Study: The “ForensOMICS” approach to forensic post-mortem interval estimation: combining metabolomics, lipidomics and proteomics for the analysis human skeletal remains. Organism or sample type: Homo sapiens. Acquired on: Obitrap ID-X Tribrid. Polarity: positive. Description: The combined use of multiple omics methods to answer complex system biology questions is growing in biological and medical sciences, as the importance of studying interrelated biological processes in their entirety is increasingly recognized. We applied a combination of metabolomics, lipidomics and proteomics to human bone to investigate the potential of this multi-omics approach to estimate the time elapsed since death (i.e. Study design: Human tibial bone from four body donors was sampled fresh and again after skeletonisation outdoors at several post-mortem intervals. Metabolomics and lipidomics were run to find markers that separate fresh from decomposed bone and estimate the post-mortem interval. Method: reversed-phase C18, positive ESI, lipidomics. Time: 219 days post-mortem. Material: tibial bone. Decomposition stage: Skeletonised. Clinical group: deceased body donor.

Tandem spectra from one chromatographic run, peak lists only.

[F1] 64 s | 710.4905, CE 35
(83.006 0.319)
(87.044 0.308)
(89.060 1.000)
(133.086 0.650)
(134.019 0.326)
(211.264 0.325)
(350.066 0.318)
(411.396 0.345)
(525.476 0.454)
(624.447 0.355)
(641.937 0.330)

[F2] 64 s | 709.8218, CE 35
(89.060 1.000)
(133.086 0.745)
(154.027 0.363)
(175.124 0.394)
(455.392 0.383)
(482.732 0.457)
(549.343 0.350)
(595.782 0.404)
(608.345 0.365)
(608.394 0.485)
(664.458 0.624)

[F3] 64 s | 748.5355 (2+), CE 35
(131.779 0.067)
(141.287 0.065)
(144.422 0.068)
(152.584 0.068)
(153.250 0.070)
(173.457 1.000)
(173.467 0.427)
(216.083 0.076)
(216.472 0.075)
(239.048 0.075)
(421.063 0.085)
(442.245 0.086)
(495.371 0.096)
(595.343 0.099)

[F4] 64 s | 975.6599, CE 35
(169.057 0.679)
(183.060 0.671)
(204.031 0.733)
(222.800 0.710)
(320.853 1.000)
(459.242 0.847)
(609.232 0.839)
(848.920 0.945)

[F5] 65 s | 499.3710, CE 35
(69.899 0.347)
(74.082 0.418)
(89.059 1.000)
(90.976 0.427)
(133.085 0.516)
(164.920 0.472)
(294.878 0.856)
(402.808 0.486)

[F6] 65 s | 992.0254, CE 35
(125.039 0.600)
(125.959 0.556)
(138.073 0.729)
(139.172 0.728)
(172.145 0.696)
(175.875 0.695)
(216.896 0.777)
(217.941 0.925)
(223.253 0.763)
(283.709 0.757)
(476.310 0.820)
(756.130 1.000)
(936.317 0.993)

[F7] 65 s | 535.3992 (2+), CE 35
(103.016 0.069)
(114.572 0.073)
(133.086 0.475)
(133.605 0.095)
(139.803 0.091)
(143.489 0.086)
(168.954 0.113)
(173.463 1.000)
(177.111 0.315)
(181.095 0.117)
(319.149 0.114)
(345.668 0.122)
(669.356 0.131)
(1030.252 0.120)

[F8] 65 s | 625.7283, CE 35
(89.059 1.000)
(113.083 0.440)
(166.197 0.429)
(271.126 0.570)
(361.344 0.418)
(500.107 0.427)
(611.572 0.517)

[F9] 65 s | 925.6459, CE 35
(110.907 0.263)
(119.954 0.260)
(120.039 0.292)
(153.810 0.279)
(166.004 0.361)
(186.241 0.359)
(204.768 0.374)
(215.980 0.433)
(253.955 0.393)
(393.045 0.375)
(408.421 0.367)
(616.686 0.375)
(699.814 0.414)
(925.643 1.000)

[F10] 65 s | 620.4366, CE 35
(89.059 0.336)
(119.065 0.123)
(121.064 0.203)
(125.969 0.121)
(133.086 0.292)
(277.216 0.197)
(327.114 0.128)
(376.652 0.126)
(391.024 0.125)
(409.060 0.124)
(469.258 0.149)
(501.852 0.138)
(603.408 0.465)
(620.439 1.000)

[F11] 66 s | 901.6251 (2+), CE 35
(167.114 0.078)
(173.458 1.000)
(177.062 0.091)
(179.207 0.088)
(183.874 0.102)
(200.599 0.093)
(208.524 0.095)
(262.976 0.096)
(721.071 0.127)
(1013.732 0.106)
(1361.808 0.112)

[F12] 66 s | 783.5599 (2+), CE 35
(173.455 0.494)
(173.465 1.000)
(215.195 0.092)
(248.250 0.090)
(297.405 0.086)
(316.597 0.089)
(346.642 0.097)
(430.491 0.091)
(616.025 0.102)
(653.222 0.088)
(729.604 0.095)
(931.597 0.096)
(1289.405 0.093)
(1522.065 0.133)

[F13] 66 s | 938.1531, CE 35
(110.063 0.271)
(121.126 0.292)
(159.982 0.426)
(198.084 0.417)
(253.714 0.363)
(266.857 0.399)
(732.671 0.474)
(900.248 0.542)
(922.457 1.000)

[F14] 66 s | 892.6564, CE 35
(129.006 0.654)
(144.047 0.690)
(247.276 0.655)
(309.961 1.000)

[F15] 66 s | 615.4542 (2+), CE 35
(133.086 0.147)
(147.343 0.166)
(147.353 0.390)
(147.363 0.412)
(147.373 0.241)
(147.382 0.156)
(160.013 0.148)
(172.332 0.141)
(173.459 1.000)
(177.112 0.175)
(553.653 0.154)
(617.410 0.141)
(663.772 0.140)
(682.128 0.147)

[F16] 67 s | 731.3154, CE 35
(89.060 1.000)
(93.078 0.451)
(94.015 0.409)
(152.139 0.458)
(274.893 0.492)
(339.812 0.462)
(352.380 0.667)

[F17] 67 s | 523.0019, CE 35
(78.531 0.109)
(80.871 0.072)
(86.368 0.076)
(87.511 0.070)
(93.843 0.073)
(107.841 0.095)
(148.658 0.070)
(173.457 1.000)
(173.466 0.504)
(177.694 0.073)
(206.574 0.070)
(236.258 0.083)
(339.081 0.078)

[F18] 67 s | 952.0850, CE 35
(133.160 0.656)
(151.179 0.678)
(221.113 0.808)
(334.054 0.797)
(696.331 1.000)

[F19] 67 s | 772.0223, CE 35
(89.059 1.000)
(109.017 0.385)
(118.042 0.499)
(145.929 0.565)
(386.870 0.708)
(458.096 0.711)
(485.446 0.631)

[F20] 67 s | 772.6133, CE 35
(89.060 1.000)
(103.039 0.598)
(117.890 0.664)
(133.085 0.550)
(133.965 0.618)
(157.133 0.667)
(174.949 0.626)
(201.156 0.582)
(208.793 0.657)
(209.188 0.698)
(242.117 0.682)
(246.223 0.647)
(493.766 0.894)
(603.262 0.784)

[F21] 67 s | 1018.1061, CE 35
(101.921 0.357)
(115.839 0.427)
(125.014 0.432)
(128.908 0.401)
(151.828 0.488)
(166.797 0.571)
(360.987 0.693)
(572.965 0.619)
(770.999 0.712)
(772.792 1.000)
(890.885 0.766)

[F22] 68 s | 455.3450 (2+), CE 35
(112.736 0.060)
(121.680 0.059)
(133.086 0.090)
(142.993 0.063)
(149.649 0.078)
(173.460 1.000)
(180.957 0.081)
(195.413 0.077)
(198.600 0.080)
(205.843 0.086)
(239.209 0.082)
(245.097 0.079)
(267.530 0.087)
(495.939 0.106)

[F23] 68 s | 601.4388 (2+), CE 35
(133.085 0.293)
(173.461 1.000)
(177.112 0.169)
(192.843 0.068)
(194.645 0.070)
(213.644 0.097)
(220.217 0.105)
(226.794 0.084)
(254.469 0.086)
(262.921 0.094)
(288.174 0.073)
(355.382 0.082)
(384.964 0.088)
(666.721 0.086)

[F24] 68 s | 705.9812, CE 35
(92.016 0.817)
(133.086 1.000)
(160.022 0.845)
(214.892 0.727)
(476.221 0.824)

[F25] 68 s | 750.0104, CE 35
(89.059 0.603)
(110.049 0.529)
(113.851 0.559)
(118.926 0.762)
(130.927 0.719)
(133.086 0.959)
(137.818 0.741)
(159.916 0.848)
(236.251 0.820)
(241.012 0.946)
(311.335 0.971)
(509.372 1.000)

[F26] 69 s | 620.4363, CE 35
(89.059 0.338)
(121.064 0.158)
(133.085 0.290)
(139.142 0.109)
(233.190 0.184)
(261.072 0.116)
(277.215 0.161)
(280.226 0.135)
(338.985 0.129)
(491.283 0.224)
(539.786 0.106)
(603.408 0.305)
(620.440 1.000)

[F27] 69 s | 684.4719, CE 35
(89.059 1.000)
(93.945 0.371)
(125.946 0.372)
(129.133 0.386)
(133.086 0.927)
(177.112 0.457)
(367.373 0.412)
(641.411 0.408)
(667.536 0.589)

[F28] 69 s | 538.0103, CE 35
(79.973 0.586)
(89.060 0.733)
(95.000 0.631)
(133.085 1.000)
(141.087 0.602)
(294.087 0.630)
(334.734 0.857)
(426.483 0.703)

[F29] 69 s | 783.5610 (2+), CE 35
(154.296 0.064)
(173.454 0.155)
(173.463 1.000)
(209.398 0.075)
(346.567 0.111)
(377.359 0.084)
(380.611 0.080)
(553.717 0.079)

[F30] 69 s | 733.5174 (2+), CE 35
(147.343 0.140)
(147.353 0.254)
(147.362 0.417)
(147.372 0.119)
(147.392 0.122)
(171.039 0.129)
(173.461 1.000)
(174.917 0.118)
(205.927 0.127)
(221.401 0.125)
(326.286 0.140)
(416.563 0.167)
(616.492 0.143)
(1292.220 0.160)

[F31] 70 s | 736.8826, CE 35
(171.200 0.819)
(180.231 0.690)
(233.029 0.769)
(238.158 0.678)
(249.978 0.743)
(274.783 0.813)
(275.867 0.724)
(291.815 1.000)
(343.234 0.743)
(380.340 0.850)
(458.495 0.707)
(483.780 0.724)
(500.836 0.896)

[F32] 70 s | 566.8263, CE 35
(85.891 0.656)
(133.086 0.662)
(144.190 0.581)
(187.058 0.568)
(237.148 0.688)
(294.877 0.982)
(353.153 0.499)
(358.066 0.500)
(362.866 1.000)
(382.058 0.527)
(452.781 0.700)

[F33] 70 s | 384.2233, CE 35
(117.091 1.000)
(154.898 0.341)
(175.133 0.526)
(176.217 0.287)
(233.175 0.406)
(293.143 0.316)
(361.227 0.284)

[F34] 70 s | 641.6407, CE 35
(79.947 0.349)
(82.037 0.369)
(89.059 0.723)
(133.085 1.000)
(138.103 0.362)
(332.249 0.405)
(339.910 0.347)
(516.745 0.378)
(550.916 0.381)
(562.321 0.400)
(581.186 0.382)

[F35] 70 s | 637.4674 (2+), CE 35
(116.485 0.073)
(121.315 0.066)
(133.085 0.122)
(144.483 0.076)
(160.222 0.082)
(173.458 1.000)
(173.467 0.266)
(205.226 0.092)
(221.883 0.104)
(239.662 0.097)
(289.589 0.135)
(466.028 0.113)
(634.174 0.117)
(1065.775 0.134)

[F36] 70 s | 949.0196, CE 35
(114.030 0.244)
(124.065 0.312)
(125.879 0.297)
(133.085 1.000)
(157.897 0.289)
(172.196 0.347)
(177.111 0.594)
(331.901 0.463)
(392.867 0.428)
(477.668 0.456)
(560.771 0.413)

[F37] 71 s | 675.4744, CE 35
(89.060 0.870)
(133.086 1.000)
(207.941 0.553)
(350.168 0.539)
(389.262 0.573)
(622.782 0.558)
(663.196 0.567)

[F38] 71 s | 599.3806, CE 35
(89.059 1.000)
(103.038 0.268)
(133.085 0.511)
(146.016 0.317)
(147.117 0.271)
(240.135 0.284)
(251.974 0.299)

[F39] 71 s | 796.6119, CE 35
(120.922 0.342)
(133.990 0.468)
(139.000 0.391)
(148.860 0.392)
(168.105 0.402)
(227.200 1.000)
(344.333 0.500)
(354.122 0.550)
(471.805 0.549)
(475.340 0.506)
(481.412 0.585)
(483.547 0.541)
(576.960 0.531)
(605.761 0.581)

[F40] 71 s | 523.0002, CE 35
(89.059 1.000)
(100.002 0.565)
(105.100 0.550)
(216.119 0.659)
(271.724 0.656)
(455.871 0.632)
(515.845 0.611)

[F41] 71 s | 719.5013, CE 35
(82.973 0.764)
(89.060 1.000)
(92.979 0.793)
(124.980 0.897)
(132.167 0.792)
(187.889 0.810)
(248.906 0.825)
(254.870 0.739)
(406.033 0.770)
(648.774 0.820)
(662.809 0.802)

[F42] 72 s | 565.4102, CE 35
(89.059 1.000)
(112.849 0.495)
(133.085 0.682)
(154.827 0.458)
(171.042 0.506)
(178.207 0.523)
(249.228 0.439)
(270.274 0.482)
(321.899 0.520)

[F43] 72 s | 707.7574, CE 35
(87.062 0.885)
(120.140 0.853)
(153.986 0.769)
(236.174 0.867)
(322.791 0.924)
(392.327 0.878)
(407.492 0.928)
(483.183 0.962)
(485.344 0.842)
(541.457 1.000)
(661.631 0.895)

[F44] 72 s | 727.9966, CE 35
(87.044 0.591)
(89.060 0.784)
(133.086 1.000)
(146.964 0.521)
(166.067 0.490)
(201.110 0.506)
(397.814 0.430)
(480.145 0.438)
(555.068 0.459)
(692.146 0.451)

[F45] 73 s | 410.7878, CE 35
(133.086 0.911)
(297.798 1.000)
(344.748 0.984)
(357.105 0.945)

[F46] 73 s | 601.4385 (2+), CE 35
(133.085 0.225)
(164.606 0.067)
(173.462 1.000)
(184.224 0.066)
(221.138 0.086)
(235.618 0.064)
(263.377 0.069)
(276.569 0.088)
(397.078 0.075)
(401.473 0.074)
(424.889 0.073)
(876.207 0.090)
(943.121 0.082)
(947.009 0.074)

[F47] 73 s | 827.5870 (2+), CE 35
(151.312 0.055)
(154.462 0.057)
(156.559 0.057)
(173.463 1.000)
(199.940 0.059)
(207.209 0.056)
(212.630 0.057)
(276.269 0.061)
(292.097 0.063)
(305.569 0.060)
(361.329 0.066)
(421.804 0.075)
(462.986 0.064)
(837.596 0.082)

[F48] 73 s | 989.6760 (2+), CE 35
(164.278 0.054)
(173.460 1.000)
(196.674 0.053)
(445.540 0.059)
(467.476 0.069)
(507.107 0.066)
(654.130 0.063)
(900.250 0.070)
(920.304 0.084)
(967.370 0.071)
(1594.200 0.066)
(1723.983 0.079)

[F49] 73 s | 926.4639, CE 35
(99.873 0.415)
(123.881 0.629)
(186.933 0.770)
(223.218 0.837)
(226.021 0.735)
(325.783 0.949)
(412.073 0.890)
(841.687 0.975)
(861.416 1.000)
(903.099 0.874)

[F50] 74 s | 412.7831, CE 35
(87.044 0.989)
(201.961 1.000)
(268.044 0.918)
(308.302 0.831)

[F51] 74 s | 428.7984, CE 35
(79.061 0.894)
(149.943 0.898)
(164.921 1.000)
(203.216 0.792)
(208.986 0.831)
(283.256 0.831)
(369.429 0.850)
(397.705 0.853)

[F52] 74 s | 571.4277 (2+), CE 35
(125.420 0.111)
(133.085 0.469)
(137.491 0.086)
(140.888 0.085)
(141.817 0.084)
(141.824 0.089)
(164.474 0.116)
(173.459 1.000)
(177.112 0.217)
(283.174 0.116)
(373.233 0.198)
(555.438 0.185)
(778.209 0.113)
(904.094 0.117)

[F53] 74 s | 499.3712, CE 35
(72.068 0.471)
(89.059 1.000)
(90.976 0.566)
(91.095 0.512)
(132.022 0.510)
(144.069 0.556)
(175.806 0.526)
(294.877 0.797)
(456.115 0.604)

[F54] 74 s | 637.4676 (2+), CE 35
(117.751 0.051)
(132.755 0.057)
(133.086 0.087)
(144.974 0.061)
(156.090 0.067)
(167.055 0.069)
(173.460 1.000)
(177.071 0.060)
(187.316 0.067)
(242.729 0.069)
(370.991 0.079)
(373.242 0.073)
(442.998 0.070)
(769.008 0.094)

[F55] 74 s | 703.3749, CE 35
(87.044 0.270)
(89.060 1.000)
(117.091 0.137)
(131.071 0.117)
(133.087 0.750)
(175.098 0.085)
(177.113 0.344)
(221.139 0.147)
(271.796 0.080)
(309.194 0.081)
(341.343 0.091)
(486.307 0.075)
(504.314 0.095)
(614.589 0.074)

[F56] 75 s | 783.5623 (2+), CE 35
(133.085 0.109)
(162.194 0.079)
(173.454 0.170)
(173.463 1.000)
(178.844 0.084)
(273.368 0.083)
(290.842 0.081)
(326.820 0.083)
(401.120 0.094)
(600.126 0.086)
(660.541 0.084)
(1054.001 0.099)
(1115.135 0.096)
(1457.967 0.094)

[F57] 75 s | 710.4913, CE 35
(87.044 0.418)
(89.060 1.000)
(119.930 0.331)
(393.249 0.385)
(425.891 0.410)
(425.922 0.412)
(429.458 0.380)
(461.518 0.344)

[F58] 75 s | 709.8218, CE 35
(89.060 1.000)
(133.087 0.657)
(135.922 0.261)
(177.113 0.320)
(374.103 0.283)
(440.208 0.329)
(496.272 0.739)
(608.395 0.376)
(616.951 0.290)
(664.463 0.698)

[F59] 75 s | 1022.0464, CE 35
(121.161 0.642)
(122.865 0.744)
(123.888 0.596)
(138.940 0.622)
(153.079 0.688)
(160.076 0.715)
(165.876 0.700)
(180.847 0.847)
(305.285 0.945)
(347.796 0.959)
(468.668 0.991)
(600.340 0.992)
(763.585 0.978)
(797.863 1.000)

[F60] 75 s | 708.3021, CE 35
(85.933 0.273)
(89.060 0.451)
(102.960 0.236)
(133.086 0.347)
(227.202 0.288)
(327.080 0.260)
(383.143 0.523)
(439.205 0.643)
(493.998 0.237)
(495.270 1.000)
(551.330 0.536)
(602.781 0.249)
(607.396 0.333)
(663.454 0.498)

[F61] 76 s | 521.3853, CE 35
(81.975 0.573)
(89.059 1.000)
(98.859 0.504)
(116.001 0.542)
(119.928 0.620)
(141.853 0.468)
(147.889 0.524)
(215.754 0.577)
(228.120 0.558)
(515.378 0.570)

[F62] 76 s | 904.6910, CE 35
(101.130 0.408)
(133.085 0.614)
(190.122 0.807)
(209.908 0.744)
(221.878 0.758)
(275.698 0.754)
(289.809 0.784)
(319.688 0.838)
(373.885 0.780)
(392.945 0.755)
(405.804 0.865)
(426.153 0.802)
(520.988 1.000)
(704.938 0.821)

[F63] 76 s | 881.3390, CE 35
(92.921 0.455)
(118.069 0.625)
(124.934 0.734)
(133.086 0.957)
(158.063 0.733)
(158.148 0.942)
(319.318 0.901)
(598.564 1.000)
(814.771 0.901)
(847.515 0.961)

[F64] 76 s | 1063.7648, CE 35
(112.130 0.440)
(127.926 0.449)
(129.101 0.399)
(133.086 0.859)
(177.111 1.000)
(220.782 0.557)
(224.082 0.540)
(389.943 0.595)

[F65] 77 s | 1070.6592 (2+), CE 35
(173.455 0.660)
(173.465 1.000)
(280.904 0.132)
(312.836 0.147)
(316.493 0.130)
(362.145 0.153)
(505.854 0.134)
(615.294 0.156)
(1281.781 0.149)
(1286.350 0.146)
(1382.522 0.151)
(1689.511 0.149)
(1831.387 0.188)
(1973.000 0.163)

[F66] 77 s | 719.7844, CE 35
(84.063 0.095)
(84.953 0.109)
(87.044 0.316)
(89.060 1.000)
(95.108 0.096)
(133.086 0.646)
(177.113 0.352)
(203.918 0.104)
(283.175 0.123)
(375.209 0.120)
(664.941 0.112)

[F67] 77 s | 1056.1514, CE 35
(107.145 0.363)
(125.057 0.315)
(133.086 1.000)
(215.873 0.397)
(251.051 0.457)
(286.844 0.440)
(329.315 0.455)
(330.148 0.493)
(357.862 0.470)
(620.302 0.460)
(771.044 0.466)

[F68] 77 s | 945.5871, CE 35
(113.898 0.122)
(114.967 0.113)
(116.075 0.146)
(120.886 0.130)
(133.085 1.000)
(135.826 0.152)
(147.156 0.174)
(177.112 0.477)
(199.124 0.310)
(612.326 0.232)

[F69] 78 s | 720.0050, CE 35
(173.456 1.000)
(173.466 0.756)
(177.112 0.506)
(221.138 0.216)
(259.978 0.126)
(265.164 0.197)
(411.275 0.144)
(419.446 0.134)
(427.552 0.123)
(447.748 0.166)
(506.464 0.145)
(706.445 0.172)
(718.229 0.336)
(720.003 0.404)

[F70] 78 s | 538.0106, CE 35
(89.060 0.980)
(108.954 0.381)
(133.085 1.000)
(245.832 0.430)
(443.801 0.386)

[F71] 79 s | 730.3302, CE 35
(87.044 0.190)
(89.060 1.000)
(133.087 0.667)
(177.112 0.226)
(185.219 0.120)
(291.123 0.123)
(310.145 0.126)
(317.910 0.119)
(329.197 0.132)
(336.129 0.148)
(376.135 0.126)
(608.065 0.126)
(685.928 0.156)

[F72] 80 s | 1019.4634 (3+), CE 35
(173.456 1.000)
(173.466 0.997)
(175.801 0.276)
(177.112 0.489)
(204.188 0.306)
(243.337 0.268)
(342.493 0.339)
(344.189 0.273)
(429.640 0.379)
(440.390 0.303)
(974.891 0.290)
(981.063 0.298)
(1909.399 0.314)
(1927.778 0.383)

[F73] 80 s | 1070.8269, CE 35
(105.983 0.419)
(118.136 0.417)
(133.085 1.000)
(133.853 0.602)
(147.008 0.503)
(147.964 0.538)
(206.232 0.644)
(268.979 0.683)
(274.090 0.633)
(298.012 0.613)
(414.709 0.666)
(445.174 0.751)
(489.132 0.713)
(489.689 0.724)

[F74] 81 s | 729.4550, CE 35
(89.060 1.000)
(103.068 0.141)
(118.835 0.140)
(133.086 0.564)
(177.113 0.240)
(315.833 0.151)
(590.851 0.149)

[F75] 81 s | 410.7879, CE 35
(89.059 1.000)
(134.098 0.687)
(145.928 0.940)
(267.222 0.854)
(338.802 0.986)
(407.116 0.759)

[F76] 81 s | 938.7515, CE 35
(103.880 0.362)
(104.042 0.402)
(133.085 1.000)
(227.769 0.755)
(323.097 0.721)
(366.773 0.711)
(377.975 0.806)
(454.255 0.720)

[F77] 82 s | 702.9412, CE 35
(85.102 0.139)
(87.044 0.164)
(89.060 1.000)
(117.091 0.072)
(131.071 0.061)
(133.087 0.753)
(177.113 0.316)
(199.126 0.050)
(221.140 0.149)
(227.202 0.110)
(283.176 0.065)
(503.310 0.195)
(685.514 0.207)
(686.516 0.050)

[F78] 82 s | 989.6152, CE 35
(133.085 1.000)
(149.028 0.328)
(156.962 0.345)
(174.160 0.358)
(202.867 0.363)
(210.259 0.406)
(285.841 0.406)
(310.893 0.422)
(327.369 0.449)
(491.775 0.445)

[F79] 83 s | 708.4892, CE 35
(87.044 0.389)
(89.060 0.795)
(133.086 0.398)
(177.112 0.294)
(227.201 0.214)
(277.217 0.186)
(383.142 0.200)
(439.204 0.367)
(495.269 0.604)
(551.331 0.362)
(607.397 0.514)
(612.527 0.174)
(663.457 0.719)
(708.498 1.000)

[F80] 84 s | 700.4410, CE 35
(87.044 0.288)
(89.060 1.000)
(102.068 0.161)
(133.086 0.556)
(134.166 0.162)
(177.113 0.334)
(221.139 0.164)
(329.691 0.167)
(377.426 0.163)
(430.305 0.158)
(436.269 0.145)
(495.784 0.156)
(559.185 0.146)
(665.094 0.170)

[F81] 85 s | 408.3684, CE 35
(68.941 0.472)
(89.059 1.000)
(123.959 0.432)
(167.060 0.470)
(195.122 0.577)
(251.834 0.458)
(315.784 0.464)
(342.365 0.617)

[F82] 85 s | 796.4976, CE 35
(89.059 0.678)
(122.070 0.642)
(133.085 0.575)
(148.056 0.446)
(175.096 0.575)
(227.200 1.000)
(277.145 0.581)
(280.167 0.623)
(295.738 0.576)
(316.013 0.681)
(392.920 0.556)
(426.902 0.605)
(432.972 0.632)
(714.100 0.611)

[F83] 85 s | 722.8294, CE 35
(84.872 0.859)
(85.098 0.700)
(133.086 0.994)
(137.078 0.814)
(147.157 0.634)
(163.884 0.772)
(212.237 0.712)
(381.134 0.719)
(418.704 0.767)
(432.103 0.773)
(573.879 0.822)
(607.090 1.000)

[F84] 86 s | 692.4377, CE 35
(89.060 1.000)
(133.086 0.481)
(177.112 0.580)
(241.836 0.418)
(281.692 0.415)
(356.724 0.420)
(387.894 0.477)
(402.897 0.477)
(455.782 0.409)
(495.523 0.478)
(539.928 0.385)
(575.867 0.455)
(621.582 0.472)

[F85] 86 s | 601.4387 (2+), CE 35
(133.085 0.307)
(157.325 0.072)
(173.461 1.000)
(174.499 0.078)
(177.111 0.182)
(188.915 0.078)
(192.850 0.089)
(202.243 0.083)
(210.454 0.077)
(247.734 0.082)
(350.336 0.093)
(416.256 0.118)
(417.259 0.139)
(585.449 0.107)

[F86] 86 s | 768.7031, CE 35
(87.044 0.512)
(89.059 0.761)
(133.086 1.000)
(142.883 0.468)
(160.100 0.472)
(161.203 0.483)
(194.155 0.591)
(203.260 0.497)
(330.789 0.619)
(427.236 0.560)
(430.991 0.531)
(431.781 0.638)
(575.788 0.602)

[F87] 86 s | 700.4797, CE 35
(87.044 0.321)
(89.060 1.000)
(91.873 0.175)
(98.032 0.186)
(133.081 0.184)
(133.087 0.676)
(171.866 0.165)
(177.112 0.376)
(221.139 0.177)
(271.290 0.201)
(274.819 0.159)
(304.304 0.198)
(355.692 0.155)

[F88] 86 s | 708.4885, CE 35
(87.044 0.158)
(89.060 0.236)
(133.086 0.344)
(158.166 0.138)
(177.113 0.258)
(227.201 0.241)
(327.077 0.118)
(383.144 0.154)
(439.205 0.191)
(495.269 0.413)
(501.293 0.123)
(551.331 0.402)
(663.456 0.402)
(708.498 1.000)

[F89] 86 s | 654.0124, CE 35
(89.059 1.000)
(94.131 0.416)
(103.006 0.420)
(129.158 0.441)
(133.085 0.570)
(201.804 0.515)
(217.876 0.468)
(342.298 0.476)
(426.689 0.476)
(558.517 0.433)
(594.390 0.440)

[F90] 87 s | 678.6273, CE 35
(89.059 1.000)
(142.013 0.738)
(237.297 0.773)
(337.903 0.713)
(375.054 0.737)
(396.345 0.701)
(396.943 0.747)
(417.795 0.916)
(459.401 0.757)

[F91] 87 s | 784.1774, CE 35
(89.060 0.796)
(110.091 0.541)
(133.085 0.756)
(138.875 0.690)
(267.259 0.888)
(270.207 0.841)
(755.279 1.000)
